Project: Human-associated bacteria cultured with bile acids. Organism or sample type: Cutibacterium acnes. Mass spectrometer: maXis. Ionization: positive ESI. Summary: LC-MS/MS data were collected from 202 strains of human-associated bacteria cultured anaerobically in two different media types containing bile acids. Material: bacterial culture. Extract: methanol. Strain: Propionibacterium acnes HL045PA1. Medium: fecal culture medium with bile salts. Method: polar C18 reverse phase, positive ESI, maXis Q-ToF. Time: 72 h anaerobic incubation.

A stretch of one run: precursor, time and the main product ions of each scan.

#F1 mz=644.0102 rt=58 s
- very strong, over 50%: 232.1157,641.3365,642.3449
- strong, 15 to 50%: 97.0275,112.0514,129.1028,136.0593,155.0679,186.1161,210.1144,212.1122,246.1319,250.1169,272.1159,308.1370,318.1227,344.0354,432.7635,471.2104,481.1141,578.1708
- medium, 4 to 15%: 99.0439,112.0876,175.0435,185.1281,252.0748,285.1703,371.7417,402.1924,414.2378,424.1440,454.1692,536.7495,594.7212,623.5948,641.2463

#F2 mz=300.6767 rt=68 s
- very strong, over 50%: 143.1172,166.0860,187.1067
- strong, 15 to 50%: 84.0804,86.0951,112.0889,120.0793,129.1012,153.0567,185.0964,189.0831,199.1146,207.1117,226.1298,239.1493,256.1734,296.1717
- medium, 4 to 15%: 122.0738,125.0700,133.0559,136.0752,142.0462,156.1191,158.0929,160.1002,167.0814,171.1121,184.1026,186.1230,188.1168,223.0889,227.1113,231.1216,257.1805,274.1344,294.1451

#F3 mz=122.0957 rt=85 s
- very strong, over 50%: 79.0542,103.0536,105.0695
- strong, 15 to 50%: 77.0375
- medium, 4 to 15%: 78.0395,91.0555,95.0482,96.0500,99.9504,104.0587,105.0426,106.0735,109.9435,114.0487,115.0523,120.0801,122.0948

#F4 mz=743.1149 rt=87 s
- very strong, over 50%: 622.0291
- strong, 15 to 50%: 122.0950
- medium, 4 to 15%: 105.0694,623.0331
- weak, up to 4%: 138.0581,413.9712,632.8368,715.7888

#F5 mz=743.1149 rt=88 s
- very strong, over 50%: 622.0274
- strong, 15 to 50%: 105.0678
- medium, 4 to 15%: 122.0957,123.0982,132.0598,164.1024,229.0830,241.0054,337.1843,369.0529,424.0179,505.2162,540.0060,575.1943,623.0389
- weak, up to 4%: 104.9476,199.0712,247.0812,270.9867,286.1461,333.9586,381.1838,386.2112,412.0190,416.6660,421.0012,428.2096,478.0013,509.1301,523.1734,612.9591,637.1228,656.2276

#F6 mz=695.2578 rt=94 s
- very strong, over 50%: 280.1167
- medium, 4 to 15%: 85.0270,97.0288,121.0240,129.0998,170.0514,172.0677,198.0919,208.0927,211.0543,221.7645,252.1197,264.9960,281.1167,283.1188,284.1197,322.1262,359.0936,373.1420,381.1662,388.8524,389.0191,389.3249,426.1722,431.9988,463.8872,515.9596,532.5804,543.8148,545.2068,547.9352,568.1257,583.2559,621.2621,653.3527,684.8235

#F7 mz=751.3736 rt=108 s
- very strong, over 50%: 244.1632,751.3699
- strong, 15 to 50%: 127.0844,301.1883,468.1960,622.0208
- medium, 4 to 15%: 189.0782,199.1027,263.1127,270.1855,273.0935,286.1313,302.1891,334.1219,340.2101,354.1252,376.2049,428.2131,441.2110,454.0667,465.1635,469.4115,482.3296,508.1961,512.8871,514.5867,526.3195,531.5907,541.1833,545.2510,548.5717,550.9946,558.5321,560.2660,654.2683,736.3693

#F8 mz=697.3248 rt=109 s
- very strong, over 50%: 280.1161
- strong, 15 to 50%: 697.3161
- medium, 4 to 15%: 97.0261,98.0286,115.0383,127.0355,136.0605,141.1077,155.0770,164.1091,184.0972,234.1119,239.1732,281.1181,343.1622,350.1775,359.1268,374.0803,408.2278,422.1924,423.3752,425.1962,537.1562,538.2806,543.2243,550.2708,566.2574,569.1627,576.3352,591.2524,595.2740,612.2734,616.2076,621.3843,680.3099,695.2802

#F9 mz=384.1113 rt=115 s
- very strong, over 50%: 252.0738
- strong, 15 to 50%: 136.0591,162.0759,206.0699
- medium, 4 to 15%: 85.0507,87.0665,91.0517,116.0656,127.0876,129.0368,129.1008,148.0574,155.0820,157.1015,166.0651,173.0920,175.1131,176.9975,181.0945,188.0594,192.0485,195.0553,197.1280,211.1449,215.1429,226.1104,240.9901,251.1684,272.0505,272.1294,274.1370,274.8712,310.0255,322.0286,334.1460,377.1677

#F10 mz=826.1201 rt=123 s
- very strong, over 50%: 622.0303
- strong, 15 to 50%: 188.0702
- medium, 4 to 15%: 205.0966,280.1195,623.0309
- weak, up to 4%: 140.9908,146.0574,188.0410,452.2048

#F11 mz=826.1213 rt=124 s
- very strong, over 50%: 622.0270
- strong, 15 to 50%: 188.0693
- medium, 4 to 15%: 159.0932,189.0704,205.0974,280.1174,623.0272
- weak, up to 4%: 146.0685,206.1006,207.0956,233.1332,248.1032,470.5569,538.7816,547.0184,767.5169

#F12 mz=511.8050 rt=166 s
- very strong, over 50%: 86.0956,185.1634,233.1274,405.7295
- strong, 15 to 50%: 136.0735,213.1588,239.1499,261.1238,406.2304,406.7336,419.2409,434.2443,451.2682
- medium, 4 to 15%: 87.0991,112.0852,129.1037,155.0822,186.1708,211.1510,214.1538,234.1324,235.1417,254.1507,256.1745,262.1261,263.1310,295.1626,321.1558,349.1862,360.1913,377.2102,402.2157,437.2518,474.2725,483.2796,509.2625

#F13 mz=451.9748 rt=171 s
- very strong, over 50%: 120.0794,136.0744,173.1284,201.1238
- strong, 15 to 50%: 93.0662,110.0693,121.0828,138.0575,147.0742,174.1349,181.0630,183.1466,218.1346,228.1813,235.1467,255.1735,265.1133,274.1393,300.1940,341.1453,357.1541,362.1496,409.2040
- medium, 4 to 15%: 186.1703,210.0902,211.1430,223.1097,314.1857,348.1561,358.1716,378.6747,408.1868,412.7187,427.6952,449.2469,449.7357

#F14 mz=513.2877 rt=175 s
- very strong, over 50%: 245.1103,455.2687
- strong, 15 to 50%: 86.0972,120.0827,171.1491,199.1432,342.1857,427.2734,472.2940
- medium, 4 to 15%: 84.0424,111.0764,129.0997,130.0667,131.0476,148.0608,170.0598,185.1287,209.0900,211.1448,212.1030,217.1316,227.1140,233.1306,246.1170,256.1702,267.1342,294.1834,311.1454,343.1757,352.6866,358.2104,375.2401,417.2185,456.2693,486.2776,487.2728

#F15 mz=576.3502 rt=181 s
- very strong, over 50%: 86.0946,183.1495,390.7289,404.7266
- strong, 15 to 50%: 226.1567,231.1688,302.1507,342.2047,356.2050,391.2302,405.2312,405.7268,410.2486,447.2771,447.7697,461.2688
- medium, 4 to 15%: 84.0445,102.0566,129.0971,171.1067,185.1637,197.1035,205.0949,227.1729,232.1758,233.1765,269.1724,311.1795,316.1791,331.1982,342.1328,357.1775,448.2759,484.2611,504.8250,507.3083

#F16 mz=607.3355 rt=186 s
- very strong, over 50%: 230.1131
- strong, 15 to 50%: 213.1591,252.1348
- medium, 4 to 15%: 133.0602,136.0735,147.0785,155.0812,159.1175,185.0956,185.1650,213.0875,217.1340,337.2252,356.1231,365.2207,366.2259,380.1959,387.1409,399.1949,476.4979,478.3141,581.3491,594.3383,596.3691
- weak, up to 4%: 156.1010,227.0976,239.1140,285.1906,297.1898,299.1451,338.2246,385.0847,387.4309,430.2794,434.1848,442.0180

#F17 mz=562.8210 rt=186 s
- very strong, over 50%: 171.1474,199.1067,227.1025,342.1806,344.1810,455.2655
- strong, 15 to 50%: 118.0844,120.0804,199.1423,200.1437,214.1397,217.1355,228.1329,229.1193,246.1303,261.1552,278.1680,326.1702,345.1866,358.2009,409.2120,427.2699,428.2685,454.2268,455.2251,456.2685,472.2880,473.2968,486.2729,555.3280
- medium, 4 to 15%: 86.0983,196.1161,262.1507,330.2188,375.2356,389.2149

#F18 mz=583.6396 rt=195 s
- very strong, over 50%: 173.1275,201.1241,244.1292
- strong, 15 to 50%: 120.0815,147.0788,155.0823,183.1523,217.1312,227.1028,233.1258,245.1271,261.1297,300.1954,463.2536
- medium, 4 to 15%: 84.0792,87.0541,136.0770,143.1198,212.0962,230.9863,262.1241,262.1597,280.1595,282.9391,284.1934,307.0002,337.2003,364.1804,373.6885,385.1845,386.6772,437.1652,521.2723,540.7419,545.7335,561.3152

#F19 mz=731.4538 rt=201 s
- very strong, over 50%: 86.0951,169.1315,197.1259
- strong, 15 to 50%: 129.1011,136.0723,183.1403,198.1270,200.1392,201.1228,211.1096,217.1383,219.1465,227.0997,228.1329,231.1706,244.1358,245.1263,251.1572,312.0927,367.2285,510.8031,520.3248,559.3295,567.3103,615.8701,616.3759,616.8704,638.3396,689.3786,731.4462
- medium, 4 to 15%: 339.1738,402.7148,511.3013,577.3743,620.3641,647.9095

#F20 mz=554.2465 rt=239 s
- very strong, over 50%: 554.2471
- medium, 4 to 15%: 536.2338,537.2507
- weak, up to 4%: 80.9500,203.1778,204.0590,205.0941,238.1991,269.1901,309.1019,319.1061,325.8867,341.0562,412.2390,421.0746,434.8019,455.5253,465.2473,500.2266,502.2652,504.2274,515.2143,518.2262,519.2289,520.2739,524.2284,525.2413,536.6764,537.1927,538.2447,539.2800,540.1720

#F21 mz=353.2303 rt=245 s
- very strong, over 50%: 353.2314
- medium, 4 to 15%: 83.0838,91.0532,94.0646,95.0857,105.0671,120.0822,137.0908,150.0928,157.0967,178.8888,200.1181,206.9971,208.1035,211.8518,216.0195,218.9919,221.1145,224.8768,225.0809,226.1398,227.0780,234.1148,234.8721,241.1531,246.1377,251.1826,253.1871,253.9178,269.1030,295.1919,305.0601,305.9861,308.0161,336.2478,351.1792

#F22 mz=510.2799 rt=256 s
- very strong, over 50%: 510.2777
- medium, 4 to 15%: 492.2738
- weak, up to 4%: 86.0960,120.0849,136.0770,144.0104,212.9637,215.1397,258.9065,287.1398,292.0829,322.0776,339.8767,364.1676,366.0508,366.8974,372.1734,385.0009,408.2403,413.1781,413.2890,425.9712,428.7346,429.2721,454.2288,455.2347,456.2469,457.2518,461.2222,472.2540,474.2657,481.1074,484.2637,485.2430,502.2395,508.2656

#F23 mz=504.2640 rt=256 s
- very strong, over 50%: 504.2635
- medium, 4 to 15%: 140.0690,312.8424,357.6743,450.2331,451.2422,469.2563,486.2448,487.2758,488.2488
- weak, up to 4%: 128.9527,130.0704,135.0625,221.0094,260.9582,266.8160,281.0218,287.9629,291.0249,326.9507,355.2542,381.1794,448.2547,458.2681,459.2644,486.2101,502.3191

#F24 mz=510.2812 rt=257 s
- very strong, over 50%: 510.2825
- medium, 4 to 15%: 90.9736,100.9512,102.0576,131.9752,140.0737,173.0840,177.0551,209.1657,214.0404,234.0782,311.1996,314.2007,343.8637,350.7086,362.8608,385.1992,401.2826,408.8338,436.8677,456.2515,457.2440,470.9656,474.2637

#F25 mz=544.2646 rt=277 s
- very strong, over 50%: 544.2691
- medium, 4 to 15%: 80.9466,99.9852,180.0642,191.1381,228.9099,231.1191,278.8964,284.1915,334.1329,358.8951,360.8609,370.2342,380.8130,424.8974,436.2848,439.2313,455.1580,482.3103
- weak, up to 4%: 130.0841,490.3434,512.1213

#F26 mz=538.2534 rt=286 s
- very strong, over 50%: 538.2522
- strong, 15 to 50%: 520.2414
- medium, 4 to 15%: 98.0978,177.1271,216.9815,241.9110,259.1330,263.1610,267.0126,362.8123,392.1506,409.0251,502.2143,502.2384,504.2237,520.2023,521.2278,522.2347
- weak, up to 4%: 188.9207,274.9197,330.9036,365.8381,474.1952

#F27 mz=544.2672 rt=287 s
- very strong, over 50%: 544.2693
- weak, up to 4%: 83.0851,95.0846,124.9362,138.0192,165.0916,250.9304,258.9305,280.0204,296.9839,318.9116,327.0749,337.1085,343.8931,367.0737,367.1988,373.1299,402.8761,417.0085,422.1571,453.2629,457.7988,497.8034,506.2488,510.2174,524.2366,526.2554,542.2567

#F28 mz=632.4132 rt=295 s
- very strong, over 50%: 355.2637
- strong, 15 to 50%: 356.2679,373.2718,431.2789,465.2507
- medium, 4 to 15%: 357.2666,374.2785,432.2739,447.2424,466.2626,469.2438,483.2593
- weak, up to 4%: 410.7581,448.2490,484.2525

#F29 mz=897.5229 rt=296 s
- very strong, over 50%: 489.2347
- strong, 15 to 50%: 453.2616,490.2381,491.2344
- medium, 4 to 15%: 80.9462,355.2516,431.2719,454.2745,492.2340,855.5226,855.5624,861.5538
- weak, up to 4%: 187.1424,342.1850,432.2875,651.4039

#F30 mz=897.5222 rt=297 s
- very strong, over 50%: 489.2354
- strong, 15 to 50%: 490.2401,491.2336
- medium, 4 to 15%: 101.0681,136.0743,308.1987,326.1774,431.2808,432.2703,453.2518,454.2730,492.2260,528.3152,855.5282,856.5278,861.5531
- weak, up to 4%: 82.9433,87.0998,121.0840,211.1416,229.1101,302.1210,415.2422,492.3041,700.3136,847.5234,857.5310,877.4940

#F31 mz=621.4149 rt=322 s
- very strong, over 50%: 540.0058
- strong, 15 to 50%: 331.9571,393.9701,477.9899,541.0164,558.0212
- medium, 4 to 15%: 158.9635,168.0042,188.0076,206.9743,267.9464,287.9528,288.9286,289.9472,290.0013,290.9252,291.9382,314.9618,329.9603,351.9564,352.9456,371.9606,413.9783,415.9644,416.9683,455.9792,458.0118,475.9543,475.9953,477.0008,478.9882,530.9733,538.0087,539.9484,602.0258,621.4208

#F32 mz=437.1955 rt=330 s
- very strong, over 50%: 437.1957
- medium, 4 to 15%: 167.9739,200.9315,214.1677,219.0222,220.8804,254.9902,259.0975,264.8866,265.1084,294.9828,299.1248,303.1211,327.3968,338.8637,352.8794

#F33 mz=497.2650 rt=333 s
- very strong, over 50%: 437.1927
- strong, 15 to 50%: 83.0606,124.9913,438.1986
- medium, 4 to 15%: 90.9782,108.0855,158.9602,161.0153,178.9231,186.9825,196.1234,224.9301,247.0663,252.8869,277.0750,278.0746,280.9495,287.9881,304.9765,314.9574,318.8473,334.1578,343.0135,354.1378,362.8847,366.0908,401.7851,439.0260,453.1428,457.5124,495.2797
- weak, up to 4%: 390.9214,454.4371,455.9081

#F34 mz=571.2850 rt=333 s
- very strong, over 50%: 437.1948
- strong, 15 to 50%: 438.1989
- medium, 4 to 15%: 89.0569,90.9749,99.9837,128.9555,133.9718,135.0802,174.9505,175.0332,177.0487,222.9498,226.9537,232.9079,232.9373,247.1122,271.1131,293.9452,296.0898,335.0125,335.9871,342.8640,373.6888,374.9072,376.0744,377.9067,381.2010,401.1904,404.0019,434.8680,436.8000,438.9512,439.2098,456.9101,509.7989
- weak, up to 4%: 193.1019

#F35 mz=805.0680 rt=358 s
- very strong, over 50%: 415.2817
- strong, 15 to 50%: 416.2853,433.2921
- weak, up to 4%: 434.2960

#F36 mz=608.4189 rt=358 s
- very strong, over 50%: 357.2782
- strong, 15 to 50%: 358.2809,431.2464,449.2552
- medium, 4 to 15%: 195.1392,339.2695,394.2630,450.2586,467.2681,468.2664
- weak, up to 4%: 261.1815,359.2878,403.2667,412.2667,412.7704,432.2515

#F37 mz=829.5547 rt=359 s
- very strong, over 50%: 437.2659
- strong, 15 to 50%: 437.1935,438.2641
- medium, 4 to 15%: 184.0728,415.2751,435.2495,438.1999,439.2692,829.5549
- weak, up to 4%: 417.2857,456.2840

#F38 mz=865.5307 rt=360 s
- very strong, over 50%: 473.2397
- strong, 15 to 50%: 437.2641,474.2397,475.2406
- medium, 4 to 15%: 80.9480,337.2674,438.2740,450.2726,478.2967,539.2219
- weak, up to 4%: 82.9450,171.1110,357.2808,415.2848,449.2606,802.6818,823.5211

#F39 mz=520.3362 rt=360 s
- very strong, over 50%: 184.0723
- strong, 15 to 50%: 413.2410,431.2511,449.2611
- medium, 4 to 15%: 104.1061,125.0002,162.1353,185.0741,258.1106,395.2183,415.2804,450.2693,467.2882,477.2589,520.3326
- weak, up to 4%: 105.1080,146.9806,163.1141,166.0629,325.1613,414.2463,432.2465,437.2659,452.2507,459.2625,460.2755,502.3211

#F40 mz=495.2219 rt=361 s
- very strong, over 50%: 437.2654
- strong, 15 to 50%: 184.0760,438.2687
- medium, 4 to 15%: 80.9493,90.9772,104.1070,116.0818,150.1343,158.9624,193.1228,220.9300,245.9503,251.0495,265.1493,277.1128,279.1526,288.9233,358.2852,377.0656,415.2716,419.1865,434.2705,437.1865,468.2596,485.2104,493.2966,495.2186
